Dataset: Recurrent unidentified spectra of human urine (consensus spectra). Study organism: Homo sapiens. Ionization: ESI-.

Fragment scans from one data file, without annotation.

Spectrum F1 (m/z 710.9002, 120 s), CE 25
82.0297[639]|161.9866[10000]|282.9703[230]|361.9436[846]|362.9276[898]|366.0078[955]|382.0023[232]|405.9334[804]|441.9004[3662]|445.9647[7349]|
525.9216[4470]

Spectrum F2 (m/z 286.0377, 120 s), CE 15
88.9877[135]|116.0174[619]|119.0348[162]|128.0352[292]|144.0665[171]|154.0145[150]|156.9940[4958]|158.8927[147]|159.8938[182]|162.0557[133]|
165.0168[6582]|178.0179[972]|199.0047[1305]|200.0000[1439]|206.0462[466]|217.9917[137]|218.0294[408]|218.9823[150]|224.0365[289]|226.1198[445]|
242.0131[208]|242.0786[181]|286.0372[10000]

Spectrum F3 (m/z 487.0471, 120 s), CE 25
232.0281[10000]|233.0322[232]

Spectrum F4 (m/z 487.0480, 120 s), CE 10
232.0285[10000]|324.0725[1181]|441.0770[232]|487.0471[9727]

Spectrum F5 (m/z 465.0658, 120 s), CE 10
232.0285[10000]|311.9855[2385]|465.0643[3647]

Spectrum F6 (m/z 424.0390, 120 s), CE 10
200.9644[60]|216.0329[86]|253.0460[106]|258.0451[66]|271.0571[123]|279.0403[99]|405.1787[94]|424.0376[10000]

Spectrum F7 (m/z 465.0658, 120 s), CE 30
232.0285[10000]

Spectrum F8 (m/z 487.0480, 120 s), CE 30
113.0242[363]|152.0715[606]|161.9865[657]|232.0285[10000]|324.0728[202]

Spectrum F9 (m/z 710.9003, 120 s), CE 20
82.0296[277]|161.9865[8770]|362.9279[505]|405.9341[317]|441.9006[1191]|445.9647[3506]|525.9216[10000]

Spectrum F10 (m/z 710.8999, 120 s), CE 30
82.0297[886]|161.9865[10000]|281.9867[208]|282.9710[387]|325.9766[453]|357.8793[443]|361.9437[2078]|362.9275[630]|366.0079[1760]|405.9331[564]|
441.9004[3313]|445.9647[4260]|525.9216[751]

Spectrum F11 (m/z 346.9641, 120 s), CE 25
82.0298[1084]|161.9866[10000]

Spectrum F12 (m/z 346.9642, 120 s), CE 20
82.0298[335]|161.9866[10000]

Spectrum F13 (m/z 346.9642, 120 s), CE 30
82.0297[2793]|161.9866[10000]

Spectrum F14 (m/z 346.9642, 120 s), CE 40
77.9654[297]|82.0297[10000]|161.9867[7729]

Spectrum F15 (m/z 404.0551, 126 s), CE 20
161.9866[10000]|404.0540[542]

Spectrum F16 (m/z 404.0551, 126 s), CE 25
82.0297[506]|161.9866[10000]

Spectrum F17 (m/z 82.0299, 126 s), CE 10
82.0297[10000]

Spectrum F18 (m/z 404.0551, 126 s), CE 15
161.9866[10000]|404.0538[3081]

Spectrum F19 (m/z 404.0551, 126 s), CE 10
161.9866[5532]|219.9453[111]|404.0537[10000]

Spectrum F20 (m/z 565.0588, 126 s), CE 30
96.9588[10000]|143.0450[406]|170.0446[277]|175.0170[521]|232.0275[360]|239.0663[714]|245.0592[372]|296.0879[1221]|314.0985[1991]|328.0598[389]|
346.0706[4194]|347.0734[425]|348.0863[1455]|467.0904[721]

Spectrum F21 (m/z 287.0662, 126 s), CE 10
219.0776[10000]|287.0650[6597]

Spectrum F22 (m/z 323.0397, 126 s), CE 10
113.0243[81]|161.9866[50]|174.9559[62]|232.9028[225]|234.0145[50]|323.0387[10000]

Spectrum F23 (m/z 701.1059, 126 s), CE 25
113.0227[303]|173.0077[405]|175.0233[635]|193.0339[708]|213.0026[281]|225.0026[287]|232.0272[1617]|252.9977[1454]|271.0083[256]|319.0295[334]|
331.0297[710]|333.0452[2812]|334.0484[242]|345.0449[359]|349.0400[306]|351.0557[10000]|352.0592[867]|507.0617[200]

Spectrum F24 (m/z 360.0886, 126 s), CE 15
71.0136[91]|86.9909[181]|96.9598[67]|111.0199[2198]|113.0241[52]|129.0013[71]|134.0280[318]|161.9866[593]|174.9561[222]|176.0386[237]|
182.0456[50]|188.0387[880]|227.0497[414]|245.0603[349]|248.0600[1025]|291.9449[936]|292.0177[345]|292.0863[56]|317.0816[814]|360.0874[10000]

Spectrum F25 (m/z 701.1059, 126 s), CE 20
173.0072[206]|193.0339[703]|213.0026[318]|232.0272[723]|252.9977[1846]|271.0080[248]|319.0294[214]|331.0295[1033]|333.0452[3057]|334.0489[277]|
345.0452[392]|349.0400[440]|351.0557[10000]|352.0594[807]|507.0617[690]

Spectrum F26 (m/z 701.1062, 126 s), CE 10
193.0342[445]|232.0276[917]|252.9982[1289]|331.0300[2993]|332.0330[233]|333.0457[605]|349.0407[564]|351.0561[10000]|352.0596[774]|507.0621[5039]|
508.0660[714]|701.1037[697]

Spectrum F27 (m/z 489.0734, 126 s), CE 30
96.9589[293]|209.0536[640]|232.0276[587]|233.0307[245]|235.0691[305]|239.0667[434]|249.0485[201]|261.0485[325]|263.0642[211]|267.0412[349]|
278.0751[5112]|279.0784[359]|290.0750[822]|292.0908[580]|318.0703[1002]|336.0808[3735]|337.0842[390]|368.0528[10000]|369.0561[1071]|370.0684[3975]|
371.0718[400]|489.0726[669]

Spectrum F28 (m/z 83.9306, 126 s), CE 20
83.0248[301]|83.9305[10000]

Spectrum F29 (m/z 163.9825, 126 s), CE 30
79.9612[1074]|82.0297[10000]|84.0337[385]|163.9825[280]

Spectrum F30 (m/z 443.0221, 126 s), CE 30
161.9866[1401]|178.0873[555]|258.0443[10000]

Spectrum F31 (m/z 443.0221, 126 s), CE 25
161.9866[963]|258.0444[10000]

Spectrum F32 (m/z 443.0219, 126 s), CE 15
161.9866[1133]|258.0443[10000]|443.0204[1890]

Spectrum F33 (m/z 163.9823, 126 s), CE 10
82.0297[3914]|84.0338[153]|136.0403[112]|163.9828[10000]

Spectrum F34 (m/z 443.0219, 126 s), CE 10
161.9864[952]|258.0443[7930]|280.0865[173]|443.0202[10000]

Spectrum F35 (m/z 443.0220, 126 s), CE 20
161.9866[1169]|258.0444[10000]|443.0200[266]

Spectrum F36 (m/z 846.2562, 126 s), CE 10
96.9589[10000]|846.2565[7026]

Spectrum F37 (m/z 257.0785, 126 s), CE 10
167.0460[947]|257.0780[10000]

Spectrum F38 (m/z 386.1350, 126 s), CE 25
110.9699[217]|113.0243[323]|144.0666[1285]|157.0771[3518]|161.9866[1968]|175.0876[571]|201.0669[700]|201.9791[201]|219.0776[10000]|227.0419[208]|
241.9729[201]|314.0002[306]|341.0307[201]

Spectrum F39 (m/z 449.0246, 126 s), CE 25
88.9869[287]|96.9590[897]|175.0238[695]|232.0278[4639]|287.9851[1333]|291.0349[216]|351.0563[10000]|351.9773[248]|352.0598[971]

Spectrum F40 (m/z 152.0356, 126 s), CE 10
108.0454[3176]|124.0278[2001]|152.0352[10000]
